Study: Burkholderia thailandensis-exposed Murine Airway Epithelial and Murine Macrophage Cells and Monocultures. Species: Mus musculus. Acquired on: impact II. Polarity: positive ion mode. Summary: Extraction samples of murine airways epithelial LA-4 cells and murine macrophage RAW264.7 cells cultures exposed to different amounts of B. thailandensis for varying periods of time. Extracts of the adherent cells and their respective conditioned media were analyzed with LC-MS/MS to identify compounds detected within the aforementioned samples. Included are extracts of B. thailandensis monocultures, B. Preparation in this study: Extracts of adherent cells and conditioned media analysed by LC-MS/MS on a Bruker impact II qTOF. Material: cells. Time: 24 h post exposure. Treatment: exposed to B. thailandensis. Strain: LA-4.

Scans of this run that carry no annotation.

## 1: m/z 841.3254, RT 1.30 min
<mzs>253.1312 533.2079 763.3484 841.3262</mzs>
<intensities>5.55 27.39 11.47 100.00</intensities>

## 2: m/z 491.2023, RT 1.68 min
<mzs>114.0373 144.0663 160.0429 162.0765 176.0711 217.0643 289.1404 335.1053 482.1942 491.2017</mzs>
<intensities>17.68 7.90 100.00 18.58 18.62 15.62 18.68 4.97 6.54 22.24</intensities>

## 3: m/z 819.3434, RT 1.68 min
<mzs>144.0652 160.0430 163.1078 176.0706 193.0974 217.0642 289.1393 307.1497 335.1066 819.3436</mzs>
<intensities>7.60 41.21 75.20 44.63 20.96 12.35 23.93 9.16 20.02 100.00</intensities>

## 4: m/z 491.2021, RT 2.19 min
<mzs>98.0608 114.0371 160.0430 162.0763 176.0713 217.0656 289.1396 491.2018</mzs>
<intensities>4.47 22.64 100.00 18.01 20.79 13.93 21.61 20.09</intensities>

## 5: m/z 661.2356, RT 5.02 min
<mzs>128.0531 136.0763 174.0587 177.1025 263.1216 309.1271 353.1163</mzs>
<intensities>8.70 4.55 41.21 8.50 6.68 100.00 17.22</intensities>

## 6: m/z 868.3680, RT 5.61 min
<mzs>118.0867 175.1077 232.1293 245.0772 271.1397 289.1512 418.1935 504.1577 519.2424 868.3676</mzs>
<intensities>10.72 27.42 11.42 6.45 6.88 26.10 9.56 20.75 9.19 100.00</intensities>

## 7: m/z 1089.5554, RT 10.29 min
<mzs>86.0964 102.0551 120.0810 173.1294 201.1242 216.0986 259.0924 288.1551 312.1192 441.1625</mzs>
<intensities>53.89 54.87 94.00 55.39 55.44 100.00 51.92 54.22 89.13 79.71</intensities>

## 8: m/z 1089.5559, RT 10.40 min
<mzs>86.0963 120.0811 173.1285 201.1244 216.0981 241.0826 288.1561 312.1204 441.1622 1087.5543</mzs>
<intensities>77.77 99.07 47.31 67.62 96.37 76.58 61.24 100.00 72.85 47.90</intensities>

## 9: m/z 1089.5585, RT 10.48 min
<mzs>86.0971 120.0807 173.1290 216.0985 312.1205 441.1614</mzs>
<intensities>60.53 100.00 35.26 86.55 88.97 68.69</intensities>

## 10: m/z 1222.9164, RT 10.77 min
<mzs>312.1189 441.1619 528.1939 755.3238</mzs>
<intensities>48.76 100.00 28.17 42.27</intensities>

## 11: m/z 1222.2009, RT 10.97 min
<mzs>441.1616 1219.4800 1219.7675 1222.2004</mzs>
<intensities>9.07 4.74 6.66 100.00</intensities>

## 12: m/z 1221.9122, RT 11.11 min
<mzs>216.0970 312.1181 441.1623</mzs>
<intensities>43.48 99.13 100.00</intensities>

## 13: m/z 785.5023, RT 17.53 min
<mzs>86.0964 184.0737 315.1056 333.1154 493.3858 559.3105 785.4997</mzs>
<intensities>3.22 79.79 45.53 7.20 22.22 8.75 100.00</intensities>

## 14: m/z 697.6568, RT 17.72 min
<mzs>86.0964 125.0001 184.0737 360.3237</mzs>
<intensities>4.18 3.50 100.00 36.57</intensities>

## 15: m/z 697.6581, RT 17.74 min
<mzs>86.0965 184.0737 360.3237</mzs>
<intensities>4.04 100.00 31.23</intensities>

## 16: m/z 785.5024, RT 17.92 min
<mzs>86.0962 184.0735 393.2960 785.5032</mzs>
<intensities>4.89 100.00 16.60 40.84</intensities>

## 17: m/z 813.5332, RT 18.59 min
<mzs>86.0964 184.0736 315.1054 813.5307</mzs>
<intensities>3.77 100.00 15.31 56.69</intensities>

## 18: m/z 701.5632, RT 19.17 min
<mzs>86.0973 184.0739 264.2691 701.5579</mzs>
<intensities>4.70 100.00 36.60 12.81</intensities>
